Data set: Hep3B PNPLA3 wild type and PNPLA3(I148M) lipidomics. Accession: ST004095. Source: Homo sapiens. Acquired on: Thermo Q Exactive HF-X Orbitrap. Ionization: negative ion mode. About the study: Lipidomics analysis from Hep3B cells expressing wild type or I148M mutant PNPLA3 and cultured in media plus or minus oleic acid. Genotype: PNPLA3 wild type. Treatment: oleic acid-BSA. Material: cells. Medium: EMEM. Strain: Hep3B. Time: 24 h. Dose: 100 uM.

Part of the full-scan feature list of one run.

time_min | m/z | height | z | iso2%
17.36 | 859.229 | 4.0e4 | - | -
17.36 | 1079.628 | 4.0e4 | 1 | -
17.36 | 699.495 | 3.9e4 | - | -
17.38 | 509.494 | 2.5e5 | 1 | -
17.38 | 1208.826 | 2.3e5 | 1 | 35
17.38 | 712.647 | 1.6e5 | 1 | -
17.38 | 859.788 | 9.6e4 | - | -
17.38 | 685.506 | 7.1e4 | 1 | -
17.38 | 1011.640 | 6.0e4 | 1 | -
17.38 | 1008.898 | 4.0e4 | - | -
17.39 | 732.613 | 1.3e5 | 1 | -
17.39 | 973.671 | 6.5e4 | - | -
17.39 | 1125.623 | 5.4e4 | 1 | -
17.39 | 985.638 | 3.9e4 | - | -
17.41 | 664.625 | 2.6e5 | 1 | -
17.41 | 863.703 | 8.3e4 | - | -
17.41 | 1193.610 | 4.8e4 | - | -
17.41 | 862.654 | 4.6e4 | 1 | -
17.41 | 582.531 | 3.8e4 | - | -
17.42 | 670.592 | 3.3e5 | 1 | 34
17.42 | 634.615 | 2.0e5 | 1 | -
17.42 | 697.610 | 1.7e5 | 1 | -
17.42 | 794.596 | 7.8e4 | 1 | 44
17.42 | 846.675 | 7.2e4 | - | -
17.42 | 701.510 | 3.7e4 | - | -
17.44 | 710.627 | 1.1e5 | 1 | -
17.44 | 990.653 | 7.3e4 | - | -
17.44 | 1267.615 | 4.2e4 | 1 | -
17.45 | 826.634 | 1.3e5 | 1 | -
17.45 | 668.620 | 8.9e4 | 1 | -
17.45 | 736.612 | 4.7e4 | - | -
17.47 | 876.685 | 4.3e4 | - | -
17.47 | 295.228 | 3.9e4 | - | -
17.47 | 699.614 | 3.9e4 | - | -
17.48 | 1378.109 | 1.2e5 | 1 | 52
17.48 | 1300.091 | 4.3e4 | 1 | 60
17.50 | 1290.152 | 4.8e4 | 1 | -
17.51 | 662.610 | 5.0e4 | - | -
17.53 | 694.635 | 8.1e4 | - | -
17.54 | 870.704 | 7.8e4 | - | -
17.54 | 764.606 | 4.4e4 | - | -
17.56 | 1039.903 | 3.8e4 | 1 | -
17.59 | 792.618 | 4.1e4 | - | -
17.60 | 763.603 | 8.9e4 | - | -
17.62 | 706.636 | 2.8e5 | 1 | 16
17.62 | 774.623 | 2.5e5 | 1 | 14
17.63 | 852.649 | 1.3e5 | 1 | -
17.63 | 814.636 | 1.0e5 | 1 | -
17.63 | 249.031 | 4.2e4 | - | -
17.65 | 784.623 | 1.2e5 | 1 | -
17.65 | 758.608 | 7.2e4 | 1 | -
17.65 | 248.945 | 4.3e4 | - | -
17.66 | 867.669 | 6.0e4 | - | -
17.68 | 710.622 | 1.7e5 | 1 | 43
17.68 | 737.642 | 1.1e5 | 1 | -
17.68 | 674.646 | 4.6e4 | - | -
17.69 | 834.630 | 7.5e4 | 1 | -
17.71 | 652.626 | 3.0e5 | 1 | 10
17.71 | 704.657 | 3.8e4 | - | -
17.72 | 720.614 | 2.2e5 | 1 | 11
17.72 | 762.625 | 2.1e5 | - | -
17.72 | 642.597 | 3.9e4 | - | -
17.74 | 866.665 | 1.0e5 | - | -
17.74 | 1085.780 | 5.3e4 | 1 | -
17.75 | 750.624 | 9.8e4 | 1 | -
17.77 | 682.637 | 1.1e5 | 1 | -
17.82 | 523.510 | 1.9e5 | - | -
17.82 | 786.639 | 5.3e4 | 1 | -
17.82 | 1079.751 | 3.7e4 | 1 | -
17.83 | 1105.768 | 1.1e5 | 1 | 30
17.85 | 720.590 | 5.8e4 | - | -
17.85 | 1173.754 | 4.3e4 | - | -
17.87 | 854.664 | 2.0e5 | 1 | 18
17.87 | 234.929 | 9.1e4 | - | -
17.87 | 985.749 | 6.1e4 | 1 | -
17.87 | 204.970 | 5.1e4 | - | -
17.87 | 326.188 | 3.8e4 | - | -
17.88 | 241.996 | 1.1e5 | - | -
17.88 | 214.433 | 1.1e5 | - | -
17.88 | 668.613 | 9.4e4 | - | -
17.88 | 780.672 | 9.1e4 | 1 | -
17.88 | 656.886 | 6.8e4 | - | -
17.88 | 700.003 | 6.1e4 | - | -
17.88 | 689.332 | 6.0e4 | - | -
17.88 | 203.941 | 5.4e4 | - | -
17.88 | 372.902 | 4.1e4 | - | -
17.88 | 1007.897 | 4.0e4 | - | -
17.88 | 333.096 | 3.9e4 | - | -
17.88 | 624.868 | 3.9e4 | - | -
17.90 | 446.906 | 1.0e5 | - | -
17.90 | 748.635 | 8.7e4 | - | -
17.90 | 275.076 | 5.1e4 | - | -
17.90 | 549.526 | 4.2e4 | - | -
17.90 | 730.558 | 3.9e4 | - | -
17.91 | 204.940 | 1.2e5 | - | -
17.91 | 588.898 | 6.4e4 | - | -
17.91 | 792.619 | 6.2e4 | - | -
17.91 | 206.942 | 5.9e4 | - | -
17.91 | 486.997 | 5.4e4 | - | -
17.93 | 873.708 | 2.4e5 | 1 | -
17.93 | 884.720 | 1.1e5 | 1 | -
17.93 | 214.435 | 6.8e4 | - | -
17.93 | 1393.916 | 6.3e4 | 1 | -
17.93 | 348.954 | 5.8e4 | - | -
17.93 | 941.696 | 4.6e4 | - | -
17.93 | 556.881 | 4.0e4 | - | -
17.94 | 721.587 | 4.4e4 | - | -
17.94 | 650.868 | 3.8e4 | - | -
17.95 | 1443.930 | 3.8e4 | 1 | -
17.98 | 504.937 | 3.8e4 | - | -
18.00 | 875.714 | 4.5e4 | - | -
18.03 | 802.633 | 9.7e4 | 1 | -
18.06 | 736.585 | 1.2e5 | - | -
18.06 | 230.931 | 8.0e4 | - | -
18.08 | 720.652 | 1.5e5 | 1 | 19
18.08 | 843.593 | 1.4e5 | - | -
18.08 | 896.636 | 1.0e5 | 1 | -
18.08 | 964.625 | 4.3e4 | 1 | -
18.08 | 845.599 | 3.9e4 | - | -
18.10 | 788.640 | 1.4e5 | 1 | -
18.10 | 763.604 | 1.1e5 | - | -
18.11 | 236.930 | 1.4e5 | - | -
18.11 | 708.652 | 1.2e5 | - | -
18.11 | 776.639 | 1.1e5 | - | -
18.11 | 524.513 | 7.7e4 | - | -
18.11 | 1039.902 | 4.8e4 | 1 | -
18.11 | 1107.889 | 3.8e4 | 1 | -
18.14 | 719.587 | 1.0e5 | - | -
18.14 | 1343.902 | 1.0e5 | 1 | 39
18.17 | 666.641 | 1.1e5 | 1 | -
18.17 | 734.630 | 4.7e4 | - | -
18.19 | 696.652 | 1.6e5 | 1 | -
18.19 | 764.640 | 1.2e5 | 1 | -
18.19 | 1391.899 | 7.5e4 | 1 | -
18.19 | 878.665 | 3.9e4 | 1 | -
18.21 | 520.910 | 2.7e5 | - | -
18.21 | 713.538 | 5.8e4 | - | -
18.21 | 684.456 | 5.4e4 | 2 | -
18.22 | 762.601 | 1.9e5 | - | -
18.22 | 1419.930 | 1.3e5 | 1 | -
18.22 | 816.650 | 3.9e4 | 1 | -
18.30 | 1553.890 | 4.3e4 | 1 | 48
18.31 | 1417.915 | 1.7e5 | 1 | -
18.31 | 1446.952 | 1.7e5 | - | -
18.31 | 697.463 | 7.1e4 | 2 | -
18.33 | 776.639 | 2.5e5 | 1 | 28
18.33 | 1485.903 | 5.5e4 | 1 | -
18.33 | 698.623 | 5.1e4 | 1 | -
18.33 | 692.658 | 3.7e4 | - | -
18.36 | 1445.946 | 2.1e5 | - | -
18.38 | 696.652 | 1.5e5 | 1 | -
18.38 | 764.641 | 7.4e4 | 1 | -
18.38 | 942.717 | 6.7e4 | - | -
18.38 | 619.479 | 3.8e4 | - | -
18.39 | 710.471 | 9.1e4 | 1 | -
18.39 | 249.030 | 4.1e4 | - | -
18.41 | 1443.931 | 2.4e5 | 1 | -
18.41 | 861.593 | 7.0e4 | - | -
18.41 | 1579.903 | 4.0e4 | 1 | -
18.41 | 1357.917 | 3.9e4 | 1 | -
18.42 | 1511.918 | 7.1e4 | 1 | 47
18.42 | 706.673 | 6.2e4 | 1 | -
18.44 | 1472.967 | 1.5e5 | - | -
18.44 | 1065.810 | 8.7e4 | 1 | -
18.44 | 710.973 | 7.8e4 | 2 | -
18.47 | 1039.795 | 2.4e5 | 1 | 24
18.47 | 1383.933 | 1.0e5 | 1 | 47
18.47 | 249.034 | 4.8e4 | - | -
18.48 | 537.525 | 2.4e5 | - | -
18.48 | 887.723 | 1.9e5 | 1 | 21
18.48 | 742.632 | 5.9e4 | - | -
18.49 | 1013.780 | 6.0e4 | 1 | -
18.49 | 818.725 | 5.4e4 | - | -
18.51 | 820.740 | 6.8e4 | - | -
18.52 | 1469.946 | 1.3e5 | 1 | -
18.52 | 538.529 | 1.1e5 | 1 | -
18.52 | 249.030 | 4.5e4 | - | -
18.54 | 1451.977 | 4.5e4 | - | -
18.54 | 1537.932 | 3.9e4 | 1 | -
18.54 | 849.679 | 3.9e4 | - | -
18.54 | 846.755 | 3.9e4 | - | -
18.56 | 1409.949 | 1.8e5 | 1 | 39
18.56 | 723.480 | 5.3e4 | 2 | -
18.59 | 748.646 | 2.3e5 | 1 | -
18.59 | 737.580 | 1.0e5 | - | -
18.59 | 916.702 | 8.9e4 | 1 | 23
18.60 | 1345.917 | 7.5e4 | 1 | -
18.60 | 848.675 | 5.6e4 | - | -
18.60 | 249.033 | 5.4e4 | - | -
18.60 | 890.686 | 5.2e4 | - | -
18.62 | 741.569 | 4.7e4 | - | -
18.66 | 722.667 | 3.1e5 | 1 | 13
18.66 | 790.655 | 1.5e5 | 1 | 14
18.66 | 891.689 | 4.3e4 | - | -
18.67 | 1435.968 | 1.6e5 | 1 | 36
18.67 | 1393.914 | 8.9e4 | 1 | -
18.67 | 1497.977 | 6.0e4 | - | -
18.67 | 840.622 | 4.8e4 | - | -
18.69 | 698.471 | 9.3e4 | 2 | -
18.72 | 1419.931 | 2.7e5 | 1 | -
18.72 | 1487.918 | 9.3e4 | 1 | 44
18.75 | 1555.905 | 5.0e4 | 1 | -
18.75 | 1011.812 | 4.7e4 | - | -
18.76 | 859.589 | 2.4e5 | - | -
18.76 | 839.619 | 7.8e4 | - | -
18.79 | 214.431 | 6.7e4 | - | -
18.79 | 1649.908 | 5.7e4 | 1 | 50
18.79 | 820.741 | 5.3e4 | 1 | -
18.79 | 812.585 | 4.1e4 | - | -
18.81 | 1513.933 | 1.4e5 | 1 | 39
18.81 | 711.479 | 1.3e5 | 2 | -
18.81 | 846.756 | 9.8e4 | 1 | -
18.81 | 1581.919 | 7.9e4 | 1 | 53
18.81 | 1495.960 | 4.6e4 | 1 | -
18.81 | 1717.893 | 4.5e4 | - | -
18.82 | 1473.976 | 3.0e5 | 1 | -
18.82 | 860.591 | 1.6e5 | - | -
18.82 | 834.757 | 1.2e5 | 1 | -
18.82 | 715.613 | 1.0e5 | - | -
18.84 | 902.744 | 3.8e4 | - | -
18.85 | 595.567 | 5.6e4 | - | -
18.85 | 856.680 | 5.1e4 | - | -
18.85 | 1559.934 | 3.8e4 | - | -
18.87 | 551.541 | 2.0e5 | 1 | -
18.87 | 473.282 | 9.6e4 | - | -
18.87 | 716.616 | 4.7e4 | - | -
18.88 | 1385.947 | 1.1e5 | - | -
18.90 | 1471.962 | 3.1e5 | 1 | -
18.90 | 1539.948 | 1.1e5 | 1 | 46
18.90 | 724.487 | 1.0e5 | 2 | -
18.90 | 248.948 | 3.8e4 | - | -
18.91 | 1607.935 | 6.6e4 | 1 | 66
18.92 | 1386.952 | 7.9e4 | 1 | -
18.92 | 474.286 | 3.9e4 | - | -
18.92 | 1007.898 | 3.9e4 | - | -
18.94 | 659.454 | 4.1e4 | - | -
18.95 | 1411.964 | 2.6e5 | 1 | 44
18.95 | 1433.946 | 5.3e4 | 1 | -
18.95 | 841.627 | 4.0e4 | - | -
18.97 | 967.845 | 4.4e4 | - | -
18.97 | 757.647 | 4.2e4 | - | -
18.98 | 651.630 | 3.9e4 | - | -
19.00 | 738.583 | 4.5e4 | - | -
19.01 | 1476.998 | 2.4e5 | - | -
19.01 | 1498.980 | 5.5e4 | - | -
19.01 | 249.035 | 5.2e4 | - | -
19.03 | 239.129 | 4.0e4 | - | -
19.04 | 1437.981 | 2.3e5 | 1 | 48
19.06 | 735.582 | 2.3e5 | - | -
19.07 | 1347.932 | 5.5e4 | 1 | -
19.07 | 1459.961 | 4.5e4 | 1 | -
19.09 | 520.910 | 3.6e5 | 1 | -
19.09 | 1557.924 | 3.8e4 | - | -
19.10 | 1373.948 | 2.4e5 | 1 | 35
19.10 | 1421.946 | 2.0e5 | 1 | -
19.10 | 846.756 | 1.3e5 | 1 | -
19.10 | 820.741 | 1.1e5 | 1 | -
19.10 | 699.479 | 6.7e4 | 2 | -
19.10 | 214.429 | 5.1e4 | - | -
19.12 | 248.973 | 3.1e5 | - | -
19.12 | 822.755 | 7.9e4 | 1 | -
19.12 | 1489.936 | 7.9e4 | - | -
19.13 | 917.763 | 6.0e4 | - | -
19.15 | 916.758 | 6.3e4 | - | -
19.16 | 1515.949 | 1.6e5 | 1 | -
19.16 | 1429.993 | 1.1e5 | - | -
19.16 | 1490.940 | 5.5e4 | - | -
19.16 | 529.472 | 3.8e4 | - | -
19.18 | 566.560 | 1.0e5 | - | -
19.18 | 1651.923 | 5.1e4 | 1 | -
19.18 | 542.486 | 4.2e4 | - | -
19.19 | 712.988 | 1.4e5 | 2 | -
19.19 | 1583.935 | 1.0e5 | 1 | -
19.19 | 1017.838 | 4.6e4 | - | -
19.19 | 1509.931 | 3.9e4 | 1 | -
19.21 | 747.616 | 2.0e5 | 1 | -
19.21 | 580.576 | 9.2e4 | 1 | -
19.21 | 1517.955 | 7.1e4 | - | -
19.21 | 744.598 | 6.1e4 | - | -
19.21 | 597.545 | 5.1e4 | - | -
19.21 | 369.337 | 3.8e4 | - | -
19.22 | 290.866 | 5.4e4 | - | -
19.22 | 637.590 | 4.6e4 | - | -
19.23 | 611.562 | 1.8e5 | 1 | 12
19.23 | 556.501 | 1.5e5 | - | -
19.23 | 712.487 | 1.5e5 | - | -
19.23 | 481.332 | 1.1e5 | 1 | -
19.23 | 462.323 | 5.3e4 | - | -
19.23 | 1558.929 | 3.9e4 | - | -
19.25 | 565.556 | 2.6e5 | - | -
19.25 | 725.495 | 1.6e5 | 2 | -
19.25 | 500.439 | 1.2e5 | 1 | -
19.25 | 297.162 | 4.2e4 | - | -
19.25 | 761.605 | 4.0e4 | - | -
19.25 | 288.865 | 3.7e4 | - | -
19.26 | 513.451 | 1.0e5 | - | -
19.26 | 862.685 | 7.7e4 | - | -
19.26 | 1609.951 | 6.9e4 | 1 | 60
19.26 | 1535.947 | 3.8e4 | 1 | -
19.28 | 1541.964 | 1.3e5 | 1 | 45
19.28 | 457.388 | 6.8e4 | - | -
19.28 | 708.689 | 4.2e4 | - | -
19.28 | 557.503 | 3.8e4 | - | -
19.30 | 293.176 | 3.3e5 | 1 | -
19.30 | 582.531 | 4.6e4 | - | -
19.30 | 329.233 | 4.4e4 | - | -
19.30 | 1387.962 | 4.3e4 | - | -
19.30 | 277.144 | 3.8e4 | - | -
19.31 | 541.484 | 8.7e4 | - | -
19.31 | 214.434 | 5.7e4 | - | -
19.31 | 1294.124 | 5.2e4 | 1 | -
19.34 | 1413.979 | 1.6e5 | 1 | 43
19.34 | 227.092 | 5.3e4 | - | -
19.34 | 1678.942 | 3.9e4 | - | -
19.34 | 227.129 | 3.8e4 | - | -
19.37 | 1479.014 | 1.9e5 | - | -
19.37 | 1481.018 | 4.1e4 | - | -
19.39 | 248.972 | 3.4e5 | - | -
19.39 | 1499.991 | 5.3e4 | 1 | -
19.40 | 1439.996 | 2.0e5 | 1 | 49
19.40 | 582.880 | 6.0e4 | - | -
19.41 | 848.771 | 8.0e4 | 1 | -
19.41 | 521.913 | 7.2e4 | 1 | -
19.41 | 1461.978 | 5.5e4 | - | -
19.41 | 650.868 | 3.8e4 | - | -
19.43 | 504.936 | 9.0e4 | - | -
19.43 | 822.757 | 5.6e4 | - | -
19.43 | 823.760 | 5.1e4 | - | -
19.43 | 604.872 | 4.0e4 | - | -
19.44 | 248.972 | 3.6e5 | - | -
19.44 | 249.035 | 8.4e4 | - | -
19.44 | 332.922 | 5.4e4 | - | -
19.44 | 1013.826 | 4.4e4 | - | -
19.44 | 724.873 | 3.8e4 | - | -
19.46 | 1466.011 | 5.5e4 | 1 | -
19.46 | 770.961 | 3.9e4 | - | -
19.50 | 1592.377 | 5.8e4 | 1 | 58
19.52 | 1375.964 | 1.6e5 | 1 | 40
19.52 | 975.908 | 4.4e4 | - | -
19.52 | 315.254 | 4.1e4 | - | -
19.53 | 995.876 | 1.9e5 | 1 | 29
19.53 | 1424.966 | 1.4e5 | - | -
19.53 | 700.488 | 4.8e4 | 2 | -
19.53 | 1063.864 | 4.3e4 | - | -
19.55 | 1517.964 | 9.8e4 | - | -
19.55 | 1432.007 | 6.0e4 | - | -
19.56 | 1449.977 | 3.0e5 | 1 | -
19.56 | 607.604 | 1.5e5 | 1 | -
19.56 | 639.593 | 1.3e5 | - | -
19.56 | 236.105 | 8.5e4 | - | -
19.56 | 229.905 | 5.7e4 | - | -
19.56 | 727.600 | 5.4e4 | - | -
19.56 | 668.627 | 4.0e4 | - | -
19.58 | 584.533 | 1.3e5 | - | -
19.58 | 221.154 | 5.3e4 | - | -
19.58 | 1294.125 | 4.7e4 | 1 | -
19.58 | 687.485 | 3.8e4 | - | -
19.59 | 299.919 | 3.2e5 | 1 | -
19.59 | 713.495 | 1.0e5 | - | -
19.59 | 1586.954 | 4.8e4 | - | -
19.61 | 1518.967 | 9.7e4 | 1 | -
19.61 | 485.420 | 9.4e4 | 1 | -
19.61 | 1491.954 | 6.2e4 | - | -
19.61 | 426.404 | 4.8e4 | - | -
19.62 | 499.435 | 2.9e5 | - | -
19.62 | 583.530 | 2.7e5 | - | -
19.62 | 726.503 | 1.4e5 | - | -
19.62 | 1543.977 | 1.1e5 | 1 | 42
19.62 | 471.404 | 7.0e4 | - | -
19.62 | 569.514 | 6.7e4 | - | -
19.64 | 555.498 | 3.5e5 | - | -
19.64 | 593.588 | 1.9e5 | 1 | -
19.64 | 244.901 | 1.1e5 | - | -
19.64 | 713.997 | 9.4e4 | - | -
19.64 | 265.148 | 3.8e4 | - | -
19.65 | 1611.966 | 6.5e4 | 1 | 54
19.65 | 297.059 | 4.9e4 | - | -
19.65 | 875.790 | 4.1e4 | - | -
19.65 | 302.830 | 3.9e4 | - | -
19.65 | 213.910 | 3.8e4 | - | -
19.67 | 727.004 | 1.3e5 | - | -
19.67 | 214.430 | 9.6e4 | - | -
19.67 | 407.169 | 8.6e4 | - | -
19.68 | 249.036 | 1.8e5 | - | -
19.68 | 506.982 | 5.8e4 | - | -
19.68 | 272.019 | 5.7e4 | - | -
19.68 | 464.955 | 4.7e4 | - | -
19.68 | 401.926 | 4.4e4 | - | -
19.68 | 623.599 | 4.3e4 | - | -
19.70 | 848.772 | 2.9e5 | 1 | 19
19.70 | 249.030 | 2.2e5 | - | -
19.70 | 579.572 | 2.1e5 | - | -
19.70 | 286.027 | 2.1e5 | - | -
19.70 | 204.970 | 1.8e5 | - | -
19.70 | 248.976 | 1.4e5 | - | -
19.70 | 220.877 | 1.3e5 | - | -
19.70 | 248.980 | 1.1e5 | - | -
19.70 | 330.993 | 6.4e4 | - | -
19.70 | 328.998 | 5.7e4 | - | -
19.70 | 876.802 | 5.3e4 | - | -
